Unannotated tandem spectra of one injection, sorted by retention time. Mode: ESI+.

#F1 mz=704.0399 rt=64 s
strong (>30%): 644.010
medium (5-30%): 645.012
weak (<5%): 602.024

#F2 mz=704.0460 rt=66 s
strong (>30%): 644.011
medium (5-30%): 645.017
weak (<5%): 602.039

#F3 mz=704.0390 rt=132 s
strong (>30%): 644.011
medium (5-30%): 602.019 645.010

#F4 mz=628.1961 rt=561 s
strong (>30%): 223.063 285.008 299.061 355.070
medium (5-30%): 73.048 149.044 167.056 224.063 225.045 226.047 266.997 281.050 286.009 297.080 300.063 341.014 356.072 357.068 359.028 360.031 371.101 372.103 373.083 429.088
weak (<5%): 91.057 227.041 301.060 303.022 358.070 361.025 374.086

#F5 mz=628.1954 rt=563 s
strong (>30%): 223.063 285.009 299.061 355.070 356.070
medium (5-30%): 73.048 91.059 149.044 167.054 224.062 225.042 226.045 266.998 281.049 286.011 287.006 297.081 300.063 301.060 341.017 357.067 358.070 359.030 360.030 361.026 371.102 372.101 373.081 429.088
weak (<5%): 267.998 303.016 430.090 445.119

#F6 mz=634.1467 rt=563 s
strong (>30%): 223.063 224.063 288.005 299.065 301.062 355.069 356.071 357.069 358.067 634.153
medium (5-30%): 73.044 167.055 225.056 226.042 283.047 285.008 286.001 287.002 300.062 302.057 309.283 359.027 359.064 360.027 361.028 362.028 372.100 373.103

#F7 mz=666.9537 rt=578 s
strong (>30%): 87.044
medium (5-30%): 88.048 200.119 203.127 646.432

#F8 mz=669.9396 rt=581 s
strong (>30%): 669.933
medium (5-30%): 87.044 203.128 647.435

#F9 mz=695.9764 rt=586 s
strong (>30%): 87.045 117.088 175.132 203.125
medium (5-30%): 115.074 226.948 229.142 675.449

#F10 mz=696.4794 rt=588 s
strong (>30%): 87.045
medium (5-30%): 117.089 175.128 203.127 417.253 675.454 693.474

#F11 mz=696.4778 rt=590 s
strong (>30%): 87.045 284.813
medium (5-30%): 117.093

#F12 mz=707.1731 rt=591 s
strong (>30%): 357.070 707.172
medium (5-30%): 223.066 224.066 225.043 285.010 287.007 299.062 300.060 301.059 342.019 355.066 356.068 358.070 359.027 360.025 361.025 372.102 373.087 431.084 705.464

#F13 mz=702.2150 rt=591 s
strong (>30%): 223.063 285.009 299.060 355.070 356.070 359.029 698.953
medium (5-30%): 149.041 167.050 224.063 225.044 266.996 281.055 297.083 298.080 300.063 301.062 341.016 343.007 357.067 358.064 360.033 361.024 371.102 372.103 373.095 429.088 430.090 431.084 445.117 698.453 699.454 699.963
weak (<5%): 226.947 286.007

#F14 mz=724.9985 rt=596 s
strong (>30%): 87.045
medium (5-30%): 88.047 203.129

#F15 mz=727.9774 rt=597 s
strong (>30%): 727.976
medium (5-30%): 87.044 203.124 704.973
weak (<5%): 157.121 184.886 261.173

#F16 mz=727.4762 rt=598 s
strong (>30%): 727.475
medium (5-30%): 87.044 203.126
weak (<5%): 175.133 229.142 261.166 704.977 725.484

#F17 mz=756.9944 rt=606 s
strong (>30%): 757.001
medium (5-30%): 87.043 203.123
weak (<5%): 80.950 229.145 475.289 533.329 734.004

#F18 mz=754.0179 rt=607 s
strong (>30%): 87.044
medium (5-30%): 145.086 175.130 203.127 261.170 417.240 475.317 591.369

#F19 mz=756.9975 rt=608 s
strong (>30%): 756.997
medium (5-30%): 87.044
weak (<5%): 203.129 417.243 733.499 733.996

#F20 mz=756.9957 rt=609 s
strong (>30%): 87.044 756.999
medium (5-30%): 200.122 203.129

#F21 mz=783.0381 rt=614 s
strong (>30%): 87.045 203.129
medium (5-30%): 184.886 284.817

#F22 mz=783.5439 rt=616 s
strong (>30%): 87.044 203.127
medium (5-30%): 175.133 200.121 229.139 233.172 261.171 341.194 417.250 475.291 762.506 783.545

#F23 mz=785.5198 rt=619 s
strong (>30%): 785.517
medium (5-30%): 87.043 203.126 782.198 783.187 783.528
weak (<5%): 157.126 200.119 284.815 782.854

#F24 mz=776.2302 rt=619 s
strong (>30%): 223.061 299.062 355.068 356.070 359.027 371.099
medium (5-30%): 73.049 87.042 167.055 224.060 225.045 239.094 281.054 285.011 287.004 297.080 300.063 341.020 357.066 360.029 361.024 372.102 373.095 415.034 429.090 430.091 431.089 445.122 503.104
weak (<5%): 149.043 267.000 298.077 301.053 303.019 374.082 446.131

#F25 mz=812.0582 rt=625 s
strong (>30%): 87.044 203.127
medium (5-30%): 117.090 175.135 200.121 341.194 417.248

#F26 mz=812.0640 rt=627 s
strong (>30%): 87.045
medium (5-30%): 145.084 203.128 319.215 791.541 792.025

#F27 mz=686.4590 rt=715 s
strong (>30%): 686.454
medium (5-30%): 87.044 158.967 226.952 243.939 670.797

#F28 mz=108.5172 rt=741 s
strong (>30%): 72.938 90.947 99.948
medium (5-30%): 81.938 87.005 92.947 96.009 97.010 97.952 100.944 101.947 102.954 106.012

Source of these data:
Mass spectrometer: maXis
Run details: run type: blank; method: C18 reversed-phase UHPLC, positive mode, maXis Impact
Project: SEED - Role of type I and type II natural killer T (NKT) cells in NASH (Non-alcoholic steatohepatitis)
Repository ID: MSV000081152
